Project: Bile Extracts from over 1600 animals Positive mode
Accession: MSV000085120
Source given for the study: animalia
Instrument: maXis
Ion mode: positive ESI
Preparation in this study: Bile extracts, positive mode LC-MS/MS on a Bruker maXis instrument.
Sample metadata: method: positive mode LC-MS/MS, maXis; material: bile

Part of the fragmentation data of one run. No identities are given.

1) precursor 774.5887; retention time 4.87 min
253.1929 26
254.1969 4
271.2030 26
272.2067 4
307.2394 7
325.2493 42
326.2532 11
343.2608 100
344.2631 23
345.2679 4
361.2708 57
362.2733 12
379.2821 10
380.2867 3
396.3081 9
397.3078 2
401.2655 11

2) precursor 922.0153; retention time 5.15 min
140.0736 11
184.0760 6
203.1015 5
216.9888 6
253.1934 9
321.0540 6
464.2717 7
560.2540 5
644.0124 7
654.3160 6
922.0168 100

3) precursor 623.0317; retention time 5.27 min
125.9879 4
269.9352 5
287.9431 7
289.9456 6
290.9308 4
291.9374 4
329.9581 4
331.9538 12
333.9465 4
349.9656 4
351.9499 8
352.9506 4
353.9557 6
371.9646 4
373.9691 5
393.9704 22
395.9630 4
411.9875 5
413.9757 16
415.9737 18
455.9836 19
457.9839 6
475.9951 18
477.9859 43
540.0062 100
541.0099 13
558.0190 35
623.0326 80

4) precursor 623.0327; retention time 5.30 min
267.9389 4
269.9425 5
287.9461 6
289.9444 8
290.9276 7
291.9393 5
311.9482 5
329.9584 6
331.9504 9
349.9559 5
351.9615 11
352.9573 4
353.9500 6
373.9590 6
393.9693 26
395.9652 4
413.9768 16
415.9724 13
455.9870 18
457.9832 8
475.9901 26
477.9885 44
478.9830 7
540.0054 100
541.0062 10
558.0167 34
559.0089 4
623.0317 85

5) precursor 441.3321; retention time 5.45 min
114.0920 5
149.0999 4
157.1007 4
176.1079 5
187.1471 5
200.1517 4
237.0670 4
367.2987 4
438.2054 5
441.3378 100

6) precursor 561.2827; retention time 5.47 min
142.9364 100
143.9364 3
144.9323 6
148.0023 3
160.9465 4
365.3185 2
383.3339 3
441.2600 3
441.3313 14
442.3203 4
459.3434 4
528.3047 5
561.2802 22

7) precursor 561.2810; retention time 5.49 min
142.9360 100
144.9329 6
148.0001 3
160.9463 3
441.3354 11
442.2475 2
442.3427 3
561.2802 19

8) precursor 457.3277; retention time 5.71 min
148.0006 27
157.0582 5
332.9713 5
433.3418 5
455.3113 8
457.3260 100

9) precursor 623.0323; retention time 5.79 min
248.9814 5
287.9427 4
289.9355 7
290.9185 5
291.9286 4
331.9549 17
349.9672 4
351.9656 14
352.9420 5
353.9542 5
354.9389 5
372.9498 4
373.9579 6
393.9686 17
395.9633 6
411.9800 5
413.9740 13
415.9699 18
455.9871 23
457.9786 10
475.9905 22
477.9862 39
478.9711 4
540.0059 100
541.0088 11
558.0156 27
559.0225 5
623.0300 79

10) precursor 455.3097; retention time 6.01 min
108.0133 6
225.1658 5
262.9618 7
283.0229 6
387.0224 6
455.3080 100

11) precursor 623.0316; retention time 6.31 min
125.9899 6
248.9823 5
267.9357 5
269.9410 5
287.9455 5
289.9439 11
291.9361 6
331.9515 12
333.9465 5
351.9593 9
352.9487 6
353.9576 5
371.9668 7
373.9588 6
393.9683 19
413.9716 16
415.9742 18
416.9539 5
455.9864 28
457.9896 7
475.9938 27
477.9878 43
478.9960 9
540.0068 100
541.0118 13
558.0173 32
559.0244 5
623.0320 89

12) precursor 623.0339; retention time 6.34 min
269.9333 7
287.9471 7
289.9399 13
290.9263 6
291.9385 5
309.9561 6
311.9438 5
329.9582 7
331.9526 20
333.9465 7
351.9554 9
352.9502 5
353.9490 7
393.9663 25
395.9492 6
411.9818 5
413.9752 16
415.9654 16
455.9828 26
457.9854 7
475.9866 19
477.9875 35
478.9786 5
540.0048 94
541.0027 11
558.0146 40
559.0184 7
623.0312 100

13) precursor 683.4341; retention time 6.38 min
133.0806 3
169.9976 3
184.0749 4
301.1434 3
313.9761 2
359.0210 2
540.0068 3
597.3024 3
622.0249 5
683.4370 100

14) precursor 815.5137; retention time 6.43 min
135.0009 1
140.0647 1
184.0690 7
185.0788 1
247.1972 1
248.2110 1
815.5111 100

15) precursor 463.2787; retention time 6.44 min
147.0621 60
171.0278 48
188.0639 56
199.0854 52
215.1620 44
218.0770 62
247.1882 64
337.1426 62
337.1716 100
405.0939 48

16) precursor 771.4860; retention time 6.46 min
226.9437 1
771.4863 100

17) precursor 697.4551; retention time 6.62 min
184.0730 9
219.1040 3
251.1048 4
562.9446 4
667.4954 3
694.4861 5
697.4482 100

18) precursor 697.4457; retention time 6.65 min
184.0736 11
244.9766 2
288.9991 3
315.1849 2
367.2118 2
407.0394 2
412.0340 2
510.1391 2
697.4506 100

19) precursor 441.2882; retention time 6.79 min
95.0680 4
98.9845 4
116.0623 4
120.0888 4
121.1036 5
126.0155 8
135.0041 7
135.1138 11
138.1373 5
149.1200 6
161.1280 4
163.1465 6
441.2944 100

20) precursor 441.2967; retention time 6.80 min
109.0976 5
123.1145 6
126.0186 24
135.1130 7
163.0956 6
182.0851 6
193.1895 6
199.1449 5
208.0585 7
253.0498 5
262.1122 7
441.3007 100

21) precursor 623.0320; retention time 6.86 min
125.9903 4
247.9245 4
274.9278 4
289.9419 7
309.9556 4
329.9526 4
331.9557 12
333.9557 5
351.9619 6
353.9569 5
371.9677 4
393.9702 15
395.9671 5
413.9768 13
415.9230 4
415.9675 14
416.9633 4
455.9898 14
457.9824 5
475.9952 20
477.9890 35
478.9561 6
478.9963 8
540.0073 100
541.0104 8
558.0143 29
559.0317 6
623.0292 90

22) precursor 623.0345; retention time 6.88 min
125.9919 6
269.9372 5
289.9412 7
311.9486 6
331.9500 18
332.9316 5
349.9599 7
351.9608 12
352.9435 5
353.9535 8
354.9474 6
373.9664 6
393.9686 23
395.9657 7
413.9798 14
414.9719 5
415.9766 13
455.9899 27
456.9873 4
457.9751 9
475.9865 22
477.9852 41
478.9885 9
540.0059 100
540.9413 5
541.0068 12
558.0180 42
623.0328 97

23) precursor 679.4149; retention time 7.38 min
134.9951 2
158.9547 2
184.0755 3
200.9166 2
200.9481 6
319.2195 2
336.8389 2
339.2830 3
395.2992 2
622.0214 2
677.3411 2
679.4187 100

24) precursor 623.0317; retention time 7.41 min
125.9896 6
245.9371 6
269.9314 7
289.9370 12
291.9334 5
311.9460 5
329.9556 6
331.9507 17
333.9504 5
351.9559 9
353.9537 5
391.9742 8
393.9705 25
413.9740 15
415.9728 14
416.9610 5
455.9907 22
457.9680 5
457.9895 5
475.9911 18
477.9895 39
478.9831 8
540.0062 98
540.9670 6
541.0165 13
558.0164 38
602.0255 5
623.0300 100

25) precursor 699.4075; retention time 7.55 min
184.0728 100
184.1347 2
327.2236 7
365.3063 3
366.3105 3
381.2807 3
381.3094 2
696.3168 3
699.4136 26

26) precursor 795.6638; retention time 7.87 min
96.0875 5
109.1008 4
134.9975 7
184.0719 23
185.0636 4
190.8901 4
194.1130 4
226.9469 8
270.9778 6
320.8159 4
336.9377 4
407.3016 4
409.3252 100
410.2736 4
410.3308 27
411.3155 5
413.2590 8
453.3251 4
652.3311 4
666.4738 7

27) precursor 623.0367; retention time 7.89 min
125.9897 9
204.9684 9
245.9373 9
290.9299 9
291.9373 11
309.9497 6
329.9631 6
331.9466 11
333.9514 9
349.9593 7
351.9547 8
353.9602 9
393.9692 23
395.9718 7
413.9595 15
413.9879 14
415.9565 7
455.9852 28
457.9832 12
475.9899 22
477.9867 39
493.9987 7
540.0025 100
541.0017 16
542.0183 6
558.0132 38
559.0191 10
623.0278 85

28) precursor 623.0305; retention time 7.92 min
269.9349 7
274.9317 10
288.9348 7
289.9438 8
290.9197 8
291.9348 8
329.9548 9
331.9483 12
333.9463 11
349.9605 8
351.9588 14
352.9355 7
353.9577 14
373.9679 10
393.9594 24
413.9779 19
415.9736 18
455.9808 20
457.0064 7
475.9970 23
477.9874 51
478.9877 8
540.0075 97
540.9910 8
541.0171 8
557.9554 9
558.0162 43
623.0319 100

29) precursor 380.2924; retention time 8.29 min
130.0621 12
143.0706 6
156.0795 8
168.0813 6
182.1010 5
185.0810 15
196.0723 4
198.0456 5
198.0903 5
238.1648 4
352.2381 4
352.2883 17
352.3235 9
353.3009 5
380.2921 100

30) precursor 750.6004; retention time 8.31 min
125.0039 5
161.1163 5
163.9990 7
179.1108 5
184.0715 36
185.0762 12
189.0022 7
203.1758 9
216.9205 14
216.9511 5
226.9561 9
270.9801 7
272.0238 5
301.1375 14
310.9337 5
359.2276 5
361.2473 5
361.2833 5
362.2642 9
413.1358 5
413.2642 100
414.1984 8
414.2737 21
415.2702 6
431.3630 5
611.4814 6
611.5396 6
704.4881 10

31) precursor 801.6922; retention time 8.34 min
135.0012 2
146.9772 19
158.9677 3
184.0726 100
185.0732 7
200.9499 10
216.9173 2
226.9531 4
313.2707 3
330.2470 2
599.5052 4
621.4892 16
622.4886 4
745.4169 3
745.4814 9
746.4747 3

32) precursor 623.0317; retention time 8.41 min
200.9570 7
226.9489 10
285.9476 12
289.9391 8
291.9353 12
311.9473 8
329.9482 11
331.9502 13
333.9479 11
349.9630 9
351.9629 9
371.9690 7
393.9627 20
395.9634 7
411.9851 7
413.9712 15
415.9676 16
427.3193 7
455.9854 25
457.9524 7
457.9856 12
475.9968 24
477.9859 26
478.9900 7
540.0059 100
541.0093 9
558.0187 24
623.0316 79

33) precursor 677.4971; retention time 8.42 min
184.0735 59
184.8884 6
200.9508 100
218.9196 7
226.9398 8
245.0878 4
270.9785 6
310.8474 4
336.9244 19
357.2041 4
404.9086 7
461.2787 4
677.4940 85

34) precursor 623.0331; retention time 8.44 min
226.9466 11
245.9312 9
289.9475 7
291.9356 7
329.9618 10
331.9562 19
351.9561 13
353.9600 8
373.9622 10
393.9184 8
393.9621 36
395.9675 7
411.9842 7
413.9707 11
415.9406 7
415.9738 21
416.9240 7
435.9778 7
455.9812 19
457.9922 7
475.9911 34
477.8899 9
477.9839 38
539.8990 7
540.0073 100
541.0109 16
558.0140 32
623.0312 90

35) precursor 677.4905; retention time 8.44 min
134.9968 7
146.0700 3
158.9653 3
184.0681 21
200.8759 3
200.9515 59
226.9510 8
227.1178 3
227.9487 3
252.8655 3
336.9247 7
357.1889 3
404.9169 3
472.8826 2
551.2740 3
677.4962 100

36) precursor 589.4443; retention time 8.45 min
159.9689 4
184.8861 7
199.0929 5
200.9503 10
226.9417 4
252.8751 7
256.9187 4
320.8729 4
363.1685 5
558.0195 4
587.5547 5
589.4437 100

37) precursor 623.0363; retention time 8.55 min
158.9629 13
200.9568 8
216.9240 21
226.9467 17
269.9295 8
290.9234 8
292.9307 7
311.9357 7
331.9517 15
349.9622 9
351.9479 14
353.9375 10
371.9461 9
393.9748 28
413.9858 13
415.9707 13
455.9889 20
456.9966 7
475.9600 10
475.9971 31
477.9879 49
478.9759 9
539.9107 9
540.0019 100
541.0131 11
558.0087 42
559.0109 10
623.0284 94

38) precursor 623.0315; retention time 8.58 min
158.9652 18
216.9255 12
226.8762 10
226.9569 14
265.9349 9
269.9370 13
289.9491 9
309.9566 8
311.9503 16
331.9417 34
333.9350 16
334.9366 9
351.9575 16
393.9635 25
395.9688 14
413.9798 19
414.9957 8
415.9737 24
455.9840 16
457.9772 15
475.9888 38
477.9901 78
478.9878 10
493.9934 9
540.0063 85
540.9897 18
558.0165 52
623.0335 100

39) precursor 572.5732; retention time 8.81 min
135.0012 4
158.9666 10
176.0693 4
200.9443 26
233.9505 4
243.9415 6
252.8756 10
301.2836 5
320.8539 6
367.1145 4
572.5720 100

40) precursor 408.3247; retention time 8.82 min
134.0158 7
134.9999 15
168.0794 6
183.0690 18
184.0745 13
184.8907 6
196.0767 5
197.0766 6
198.0922 6
217.0802 5
264.2695 8
380.3265 22
406.3242 5
408.3224 100

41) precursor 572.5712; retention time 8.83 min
128.9487 5
176.0474 5
184.8831 9
200.9505 22
322.8191 4
572.5751 100

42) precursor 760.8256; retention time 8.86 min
158.9625 13
159.9596 3
174.9551 3
184.0723 100
184.8975 3
185.0746 3
200.9498 16
216.8888 4
216.9221 8
218.9239 7
226.9477 45
228.9630 3
267.9763 3
286.9545 3
320.8463 3
336.9226 3
352.8054 3
352.8996 7
354.8949 4
362.9139 3
368.8665 3
420.7981 3
420.8731 3
430.9135 3
488.9006 3
490.9018 3
556.7374 3
758.6029 3

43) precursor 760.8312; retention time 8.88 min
120.9585 3
158.9620 9
184.0726 100
185.0789 7
200.9511 15
206.8804 3
216.8812 3
216.9188 22
218.9143 4
226.9493 32
227.9535 4
270.9801 3
286.0462 5
294.9358 3
352.8263 3
352.8996 10
362.8574 3
362.9268 4
420.8911 4
421.9010 3
487.3609 3

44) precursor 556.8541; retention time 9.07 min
95.0843 5
134.9986 5
146.0800 6
158.9655 22
200.9456 18
216.9189 39
218.9177 7
225.1392 6
226.8984 6
226.9483 41
252.2698 41
253.2660 5
254.2694 5
264.2648 100
265.2688 39
282.2848 17
283.2767 6
506.4972 7
554.5656 10

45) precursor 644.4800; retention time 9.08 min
158.9617 10
200.9514 20
216.9248 14
218.9208 5
243.9413 7
302.9176 5
344.7625 6
365.1811 6
373.2261 5
576.4914 100
577.4987 15
578.5087 13

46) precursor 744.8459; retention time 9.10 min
134.9963 8
158.9635 5
174.9561 6
176.0633 4
189.0854 4
200.9061 5
200.9511 100
216.9252 6
218.9197 7
226.9528 19
265.9532 5
270.9781 17
313.1049 4
319.2355 4
336.8384 4
336.9225 23
337.9344 4
404.8670 6
404.9077 9
407.9595 4
577.5010 4
742.5165 4

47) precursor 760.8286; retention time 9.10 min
152.0289 4
158.9630 13
184.0029 4
184.0414 5
184.0709 100
185.0774 12
200.9469 14
216.8940 10
216.9224 30
218.9100 8
218.9839 5
226.9495 53
227.9499 4
260.9433 4
336.9245 4
352.8813 5
352.9139 8
355.9066 4
357.1622 4
362.9390 8
404.9052 5
420.8865 4
420.9818 5
426.8663 4
488.8777 8
758.5411 4
758.5847 4

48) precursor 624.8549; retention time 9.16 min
135.0020 3
158.9609 12
200.9533 7
216.8780 2
216.9186 8
226.9509 12
245.9356 3
284.8233 4
289.9422 3
311.9443 3
332.9446 2
333.9604 3
343.2246 4
353.9639 2
393.9695 7
415.9761 8
455.9873 6
457.9933 3
475.9764 4
476.0072 3
476.9973 2
477.9787 9
478.9872 3
540.0042 20
541.0050 3
558.0176 8
622.0320 100
623.0314 14

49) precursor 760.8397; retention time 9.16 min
125.0014 4
158.9505 5
184.0729 100
185.0681 6
200.9517 9
216.9234 52
218.9194 24
226.9073 8
226.9517 81
227.9544 4
284.9047 9
294.9408 10
352.8957 12
354.8882 6
378.9124 4
404.9074 6
420.9009 6
430.9308 5
490.8564 4
625.4701 5
626.4883 4

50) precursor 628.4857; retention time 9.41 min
154.9912 3
158.9645 14
161.9850 3
200.9334 5
200.9543 11
216.9247 7
217.9244 4
218.9225 11
226.9504 15
264.2585 3
312.3031 4
341.3646 6
354.8893 3
560.3266 3
560.4940 100
561.5043 37
562.4479 5
562.4917 6
625.6365 3
626.6423 3

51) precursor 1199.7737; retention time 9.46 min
226.9539 6
294.9383 1
420.8862 2
430.8662 1
490.8668 1
498.8365 1
666.5084 1
726.5324 2
726.7877 1
1197.5511 2
1197.6555 4
1197.7699 9
1199.7784 100
